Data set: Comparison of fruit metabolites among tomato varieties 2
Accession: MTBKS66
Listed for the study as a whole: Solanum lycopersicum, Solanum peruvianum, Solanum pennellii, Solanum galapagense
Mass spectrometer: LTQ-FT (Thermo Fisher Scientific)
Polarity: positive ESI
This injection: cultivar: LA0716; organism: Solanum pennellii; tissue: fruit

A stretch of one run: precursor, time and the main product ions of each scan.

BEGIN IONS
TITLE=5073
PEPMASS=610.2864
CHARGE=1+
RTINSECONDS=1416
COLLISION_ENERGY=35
195.1212 144
196.1052 79
236.1177 60
365.2115 59
366.2225 127
368.2093 49
369.3378 84
397.2234 429
398.2031 999
436.1436 57
437.1513 95
448.1742 350
449.2641 930
578.3314 304
END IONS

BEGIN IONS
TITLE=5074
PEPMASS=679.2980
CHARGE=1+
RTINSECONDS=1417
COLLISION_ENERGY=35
401.1545 44
464.1521 160
490.0861 132
508.0309 82
522.1626 330
587.2654 42
603.1127 41
611.2584 47
619.1337 78
629.2147 136
643.2466 53
647.1987 999
661.1341 46
END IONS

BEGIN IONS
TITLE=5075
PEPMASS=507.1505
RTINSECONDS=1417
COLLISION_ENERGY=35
345.1263 999
END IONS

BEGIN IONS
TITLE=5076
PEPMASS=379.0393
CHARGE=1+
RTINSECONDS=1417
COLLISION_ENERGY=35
309.9934 291
310.9716 999
END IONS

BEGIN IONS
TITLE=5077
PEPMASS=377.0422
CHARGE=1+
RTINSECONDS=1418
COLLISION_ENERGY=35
307.9709 350
309.0226 999
END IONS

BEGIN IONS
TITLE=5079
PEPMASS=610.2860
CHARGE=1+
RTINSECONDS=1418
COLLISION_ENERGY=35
195.1415 142
196.0392 67
236.1847 57
365.2211 47
366.1993 111
368.1990 62
369.2551 84
397.2717 462
398.2533 954
436.3061 78
437.2578 114
448.2293 394
449.2897 999
578.1559 310
END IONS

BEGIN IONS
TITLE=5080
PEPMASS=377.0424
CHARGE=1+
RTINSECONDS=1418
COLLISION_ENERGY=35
307.9298 280
308.9666 999
END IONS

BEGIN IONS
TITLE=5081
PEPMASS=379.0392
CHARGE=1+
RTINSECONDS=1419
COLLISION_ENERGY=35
310.0465 380
310.9704 999
END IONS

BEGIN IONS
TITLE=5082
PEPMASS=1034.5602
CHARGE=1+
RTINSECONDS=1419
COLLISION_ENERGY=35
398.3638 49
416.4104 64
578.5099 45
902.5067 55
1016.4652 999
END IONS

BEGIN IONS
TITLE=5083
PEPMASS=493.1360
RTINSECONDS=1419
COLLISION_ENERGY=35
331.1127 999
END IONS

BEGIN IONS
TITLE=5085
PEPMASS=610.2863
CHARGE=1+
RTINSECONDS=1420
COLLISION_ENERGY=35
195.0645 129
196.0789 65
236.1544 80
365.2720 68
366.2549 156
368.2734 82
369.1987 75
397.2866 525
398.3040 999
436.2355 86
437.3198 108
448.2735 526
449.2477 927
578.3065 374
592.3049 49
593.3619 42
END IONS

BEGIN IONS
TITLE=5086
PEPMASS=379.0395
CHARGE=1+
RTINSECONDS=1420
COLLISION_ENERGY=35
309.9506 298
310.9526 999
END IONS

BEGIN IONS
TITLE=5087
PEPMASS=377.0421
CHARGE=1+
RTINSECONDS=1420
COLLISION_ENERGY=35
307.9879 318
309.0133 999
END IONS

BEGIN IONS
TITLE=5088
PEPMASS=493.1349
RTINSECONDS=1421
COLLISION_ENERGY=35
331.1648 999
END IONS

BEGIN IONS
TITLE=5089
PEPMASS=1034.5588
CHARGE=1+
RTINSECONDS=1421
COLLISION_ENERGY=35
398.3083 42
416.4853 85
902.6779 59
1016.4568 999
END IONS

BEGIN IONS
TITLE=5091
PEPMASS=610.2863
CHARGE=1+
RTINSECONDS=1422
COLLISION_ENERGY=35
195.0649 154
196.0625 44
236.1861 66
237.2595 41
365.3079 64
366.2274 128
368.2787 60
369.3218 95
397.2544 430
398.2463 999
436.1288 46
437.2249 128
448.2414 512
449.2292 982
578.2629 331
593.2733 54
END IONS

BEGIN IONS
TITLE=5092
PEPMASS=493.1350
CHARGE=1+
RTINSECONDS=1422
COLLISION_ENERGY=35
331.0907 999
END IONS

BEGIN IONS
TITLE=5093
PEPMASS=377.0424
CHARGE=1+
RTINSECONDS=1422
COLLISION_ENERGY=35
308.0035 278
309.0647 999
END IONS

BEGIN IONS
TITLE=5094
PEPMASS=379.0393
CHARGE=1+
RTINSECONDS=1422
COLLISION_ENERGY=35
310.0488 347
310.9656 999
END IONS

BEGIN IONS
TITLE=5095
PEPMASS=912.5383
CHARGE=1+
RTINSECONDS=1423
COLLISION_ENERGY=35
894.4949 999
895.6270 74
END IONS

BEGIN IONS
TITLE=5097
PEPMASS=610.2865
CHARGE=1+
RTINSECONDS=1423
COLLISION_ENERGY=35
195.1058 163
196.0484 51
236.1686 82
365.2888 60
366.2476 121
368.2637 71
369.2668 102
397.2237 441
398.2627 981
436.2563 66
437.2281 106
448.2306 474
449.2470 999
578.2494 379
592.2056 46
593.2603 44
END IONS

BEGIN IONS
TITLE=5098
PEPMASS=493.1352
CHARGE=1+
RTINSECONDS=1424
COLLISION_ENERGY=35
331.1423 999
END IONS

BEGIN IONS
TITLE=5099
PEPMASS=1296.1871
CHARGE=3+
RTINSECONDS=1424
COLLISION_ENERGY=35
1115.8556 276
1121.8046 285
1154.3667 241
1160.0414 250
1160.7122 497
1166.6787 999
1199.1807 256
1204.9893 193
1217.7922 265
1223.6791 160
1242.2065 809
1245.3943 320
1247.7524 291
1248.4763 163
1251.3719 801
1257.1797 998
1272.5469 286
1275.1694 155
1276.6377 223
1278.3795 194
1462.3889 161
1583.9447 152
1634.0713 187
1642.7848 261
1650.7229 247
1651.6271 712
1727.2721 245
1755.4469 185
END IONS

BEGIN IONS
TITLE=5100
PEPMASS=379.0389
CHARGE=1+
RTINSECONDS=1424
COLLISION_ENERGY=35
309.9272 291
310.9413 999
END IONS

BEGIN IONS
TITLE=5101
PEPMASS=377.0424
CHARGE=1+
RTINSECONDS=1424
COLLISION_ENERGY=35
307.9830 290
309.0305 999
END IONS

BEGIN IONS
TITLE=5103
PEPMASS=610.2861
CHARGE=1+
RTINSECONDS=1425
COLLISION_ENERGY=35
195.1490 133
196.1081 48
236.1930 51
237.1996 45
365.2841 55
366.2516 125
368.2600 46
369.1573 126
397.2204 487
398.3039 999
436.2454 86
437.2688 83
448.2144 409
449.3377 980
577.5860 47
578.2850 329
592.2979 52
END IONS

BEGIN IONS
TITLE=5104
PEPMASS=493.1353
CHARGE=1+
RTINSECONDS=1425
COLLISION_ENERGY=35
331.1322 999
END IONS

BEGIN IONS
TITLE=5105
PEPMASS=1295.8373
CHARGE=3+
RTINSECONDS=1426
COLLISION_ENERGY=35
586.2694 169
1097.9998 237
1121.5698 453
1145.0485 180
1154.6282 286
1160.4965 999
1166.2031 876
1166.8378 468
1170.8645 390
1228.8833 222
1235.2356 217
1243.1218 171
1245.1436 226
1257.0684 223
1275.4594 187
1278.4358 421
1281.0642 310
1341.4548 196
1471.3639 170
1583.3656 172
1590.1469 296
1592.2706 242
1624.6045 172
1684.9301 192
1717.5856 392
1726.5109 557
1754.6506 189
1772.5403 174
END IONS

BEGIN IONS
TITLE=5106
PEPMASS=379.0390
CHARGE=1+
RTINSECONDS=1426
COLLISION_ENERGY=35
310.0612 371
310.9484 999
END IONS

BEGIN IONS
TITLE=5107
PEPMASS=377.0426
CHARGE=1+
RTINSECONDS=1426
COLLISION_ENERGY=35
308.0388 354
308.9739 999
END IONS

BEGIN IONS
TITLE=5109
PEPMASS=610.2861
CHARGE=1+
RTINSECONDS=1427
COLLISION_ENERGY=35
195.1084 128
196.2052 74
236.2000 62
237.1348 48
365.2404 63
366.3445 114
369.2507 91
397.2218 413
398.2074 999
436.1292 72
437.2214 138
448.1664 412
449.1756 993
577.6829 79
578.3025 281
592.2824 71
593.2910 43
END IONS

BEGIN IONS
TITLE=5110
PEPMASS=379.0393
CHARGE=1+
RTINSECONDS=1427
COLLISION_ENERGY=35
309.9680 295
310.9697 999
END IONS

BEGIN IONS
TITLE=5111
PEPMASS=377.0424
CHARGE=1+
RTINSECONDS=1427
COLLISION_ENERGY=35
307.9724 313
309.0052 999
END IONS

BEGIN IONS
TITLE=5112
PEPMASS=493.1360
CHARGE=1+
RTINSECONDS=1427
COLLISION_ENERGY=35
331.1428 999
END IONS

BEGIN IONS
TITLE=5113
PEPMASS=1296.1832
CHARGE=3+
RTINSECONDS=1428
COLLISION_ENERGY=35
1109.4973 123
1118.0811 138
1154.8832 178
1160.3843 217
1166.6019 999
1196.6089 127
1199.0155 129
1232.9714 138
1240.9316 134
1242.0396 250
1245.2383 151
1247.1489 155
1248.0946 227
1251.1790 547
1257.0933 219
1257.7245 168
1278.1484 312
1511.4581 129
1577.8392 273
1641.6508 126
1642.5928 195
1650.9094 320
1651.5834 215
1726.7234 333
1746.1835 152
1754.7948 314
1755.5128 374
1885.6243 151
END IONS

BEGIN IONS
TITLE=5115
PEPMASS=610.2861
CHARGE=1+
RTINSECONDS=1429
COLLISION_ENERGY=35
195.1207 183
196.1754 71
236.2207 62
365.1837 75
366.1736 140
368.1837 59
369.2474 100
397.2475 547
398.2603 977
436.2073 65
437.2493 121
448.1792 488
449.2092 999
578.2902 355
592.3896 62
END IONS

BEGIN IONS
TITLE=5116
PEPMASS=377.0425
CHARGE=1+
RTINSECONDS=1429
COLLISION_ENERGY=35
308.0186 326
308.9946 999
END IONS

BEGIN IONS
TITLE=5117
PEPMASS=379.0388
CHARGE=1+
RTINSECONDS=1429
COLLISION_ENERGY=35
310.0013 287
310.9628 999
END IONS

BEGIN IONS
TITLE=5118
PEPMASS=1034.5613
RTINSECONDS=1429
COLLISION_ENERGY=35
416.4722 68
578.5044 47
902.4740 59
1016.4741 999
END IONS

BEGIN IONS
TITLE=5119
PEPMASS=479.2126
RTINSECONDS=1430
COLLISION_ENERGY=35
317.1556 999
461.2842 100
END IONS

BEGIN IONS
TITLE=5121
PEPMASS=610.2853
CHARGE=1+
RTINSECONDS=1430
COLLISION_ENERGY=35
195.0897 126
196.0779 56
236.1933 65
365.2960 55
366.2443 118
368.2247 84
369.2300 83
397.2250 452
398.2138 999
435.3967 47
436.2271 72
437.2469 119
448.1691 489
449.1844 906
577.5882 50
578.3563 310
592.2676 42
END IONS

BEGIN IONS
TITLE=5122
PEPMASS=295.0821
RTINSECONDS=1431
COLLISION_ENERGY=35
176.1154 110
195.9870 364
233.0399 40
250.1624 55
275.1696 91
277.9991 999
END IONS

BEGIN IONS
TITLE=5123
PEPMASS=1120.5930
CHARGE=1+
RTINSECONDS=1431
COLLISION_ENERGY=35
1032.4343 999
1102.5266 62
END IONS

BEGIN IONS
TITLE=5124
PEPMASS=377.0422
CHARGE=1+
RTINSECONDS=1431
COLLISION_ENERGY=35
307.9536 340
308.9727 999
END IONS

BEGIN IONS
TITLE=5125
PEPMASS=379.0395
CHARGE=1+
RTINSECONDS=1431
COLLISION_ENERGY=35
309.9726 304
310.9699 999
END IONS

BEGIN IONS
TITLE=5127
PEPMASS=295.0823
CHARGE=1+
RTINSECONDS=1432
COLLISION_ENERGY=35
176.0374 99
196.0723 336
233.1291 63
235.1089 46
249.9508 67
275.0785 76
277.9744 999
END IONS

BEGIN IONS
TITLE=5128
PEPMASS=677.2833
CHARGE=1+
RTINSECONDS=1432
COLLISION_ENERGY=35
255.1564 67
333.0010 52
457.1151 54
520.0864 52
579.6383 76
588.4476 44
591.4150 45
603.1014 45
613.2800 87
645.2451 330
659.1773 999
END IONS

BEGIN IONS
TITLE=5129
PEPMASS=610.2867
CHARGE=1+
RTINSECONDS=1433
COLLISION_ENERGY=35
195.1436 147
196.1660 63
237.1733 48
365.2571 66
366.2789 110
368.2503 51
369.2831 100
397.2279 458
398.2457 940
436.1908 71
437.1780 135
448.2137 488
449.2131 999
578.3468 344
END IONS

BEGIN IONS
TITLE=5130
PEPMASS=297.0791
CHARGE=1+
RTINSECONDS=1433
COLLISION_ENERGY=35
178.1115 98
198.1063 291
217.0638 47
235.1355 61
250.1655 53
252.2196 45
277.1507 110
279.9355 999
END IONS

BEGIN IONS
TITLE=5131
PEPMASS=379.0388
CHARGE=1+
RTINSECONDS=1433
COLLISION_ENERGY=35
309.9895 303
310.9801 999
END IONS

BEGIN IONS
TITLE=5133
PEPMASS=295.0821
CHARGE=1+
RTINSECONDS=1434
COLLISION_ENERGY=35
176.1370 117
196.0439 382
233.1089 43
235.1237 42
250.1586 57
275.2508 104
277.9670 999
END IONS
